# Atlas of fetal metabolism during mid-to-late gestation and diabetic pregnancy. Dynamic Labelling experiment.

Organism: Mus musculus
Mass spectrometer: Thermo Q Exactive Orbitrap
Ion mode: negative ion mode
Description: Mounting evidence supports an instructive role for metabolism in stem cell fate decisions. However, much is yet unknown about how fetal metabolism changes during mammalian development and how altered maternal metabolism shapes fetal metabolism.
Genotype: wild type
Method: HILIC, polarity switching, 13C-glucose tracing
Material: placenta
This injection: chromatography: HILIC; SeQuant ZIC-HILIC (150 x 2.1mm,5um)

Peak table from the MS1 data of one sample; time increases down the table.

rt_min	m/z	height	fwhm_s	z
0.27	108.0200	9.1e3	24	-
0.27	330.1696	8.5e3	44	-
0.38	886.2572	9.1e3	27	-
0.38	224.0914	8.1e3	58	-
0.44	417.8599	1.1e4	20	-
0.44	404.8699	1.0e4	47	-
0.44	833.2749	9.9e3	34	-
0.44	155.0333	6.8e3	41	-
0.49	211.1073	7.8e3	30	-
0.55	852.7042	9.7e3	24	-
0.55	532.9371	8.2e3	41	-
0.55	567.7983	8.2e3	44	-
0.55	235.1799	7.7e3	58	-
0.55	277.1432	6.8e3	24	-
0.55	139.9739	6.5e3	30	-
0.55	298.1549	6.2e3	51	-
0.60	331.8920	8.5e3	51	-
0.60	292.1905	7.5e3	68	-
0.71	225.0754	7.4e3	24	-
0.77	694.7549	8.8e3	27	-
0.77	154.0607	7.3e3	45	-
0.77	195.0495	6.5e3	34	-
0.77	241.1431	6.5e3	44	-
0.83	641.7730	9.2e3	54	-
0.83	153.0905	7.6e3	64	-
0.83	124.0057	7.1e3	48	-
0.83	149.0452	7.0e3	48	-
0.89	159.1010	7.2e3	54	-
0.94	714.7501	7.7e3	41	-
0.94	229.0703	7.6e3	72	-
0.94	188.0912	7.0e3	58	-
0.94	129.9986	6.3e3	31	-
1.00	460.8210	1.7e4	48	-
1.00	158.9426	1.2e4	41	-
1.00	670.7517	9.7e3	45	-
1.00	135.0660	7.3e3	58	-
1.00	151.0497	6.4e3	27	-
1.05	246.8966	1.5e5	55	-
1.05	180.9246	8.6e4	55	-
1.05	392.8528	7.1e4	51	-
